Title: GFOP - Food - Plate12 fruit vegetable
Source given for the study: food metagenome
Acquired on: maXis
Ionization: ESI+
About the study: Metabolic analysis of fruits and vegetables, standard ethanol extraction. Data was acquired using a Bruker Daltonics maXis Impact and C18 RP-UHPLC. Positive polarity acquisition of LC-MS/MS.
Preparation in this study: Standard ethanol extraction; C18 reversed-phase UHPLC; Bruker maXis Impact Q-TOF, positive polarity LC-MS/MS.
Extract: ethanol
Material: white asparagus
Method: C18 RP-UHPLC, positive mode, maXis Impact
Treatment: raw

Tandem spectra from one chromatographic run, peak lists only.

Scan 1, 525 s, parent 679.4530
strong (>30%): 679.454
weak (<5%): 89.064 289.170 677.424

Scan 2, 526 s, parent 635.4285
strong (>30%): 635.427
weak (<5%): 89.062 102.069 107.069 133.089 144.078 177.113 183.213 289.166 301.223 331.178 333.195 375.205 377.220 378.228 399.277 413.300 419.236 457.323 632.083 632.424 632.917

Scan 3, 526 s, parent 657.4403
strong (>30%): 657.440
weak (<5%): 89.060 111.122 133.089 177.113 194.126 279.210 289.168 333.196 377.224 654.433

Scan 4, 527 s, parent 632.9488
strong (>30%): 89.062 102.071 133.088 144.079 177.115 183.216 289.167 333.194 377.219 421.247 631.407
medium (5-30%): 117.094 150.098 155.103 161.122 166.094 172.108 233.185 337.104 375.204 443.302 463.271

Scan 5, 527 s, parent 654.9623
strong (>30%): 133.088 166.093 177.117 333.193 337.103 338.106 377.221

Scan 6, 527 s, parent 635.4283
strong (>30%): 635.427
medium (5-30%): 333.197
weak (<5%): 89.062 117.092 133.087 144.079 183.215 289.170 315.292 375.211 377.221 399.275 419.228 421.253 443.318 632.413

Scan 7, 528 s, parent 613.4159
strong (>30%): 613.413
weak (<5%): 87.047 89.062 117.093 133.088 144.078 150.093 166.094 177.115 289.166 333.191 371.245 377.221 378.226 419.236 421.250 463.247 610.401

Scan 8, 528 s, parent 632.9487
strong (>30%): 172.111 289.166 333.195 581.257
medium (5-30%): 89.061 177.115 183.213 377.223 413.299

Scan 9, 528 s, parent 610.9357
strong (>30%): 133.088 177.115 289.167 333.192 375.204 377.222
medium (5-30%): 89.062 117.092 155.102 166.092 172.112 183.212 194.125 243.126 315.294 334.203 378.211 399.280 419.230 421.255 422.248 457.321

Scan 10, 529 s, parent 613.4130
strong (>30%): 613.413
weak (<5%): 85.107 89.061 102.069 117.091 133.090 150.100 166.091 172.109 177.116 289.129 289.166 301.224 333.190 371.248 375.212 377.218 399.283 419.232 421.247 443.305 610.403

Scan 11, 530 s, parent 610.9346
strong (>30%): 89.063 166.094 177.114 289.170 333.192 377.220 378.226
medium (5-30%): 83.088 102.068 117.089 133.090 144.080 183.214 279.211 334.190 375.202 399.274 419.231 421.247

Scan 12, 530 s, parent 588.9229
strong (>30%): 89.061 133.088 289.166 333.197 375.204 377.222 587.380
medium (5-30%): 97.106 117.093 144.077 146.094 161.111 172.111 177.114 188.102 221.142 227.241 290.175 331.176 419.229 421.252 443.302
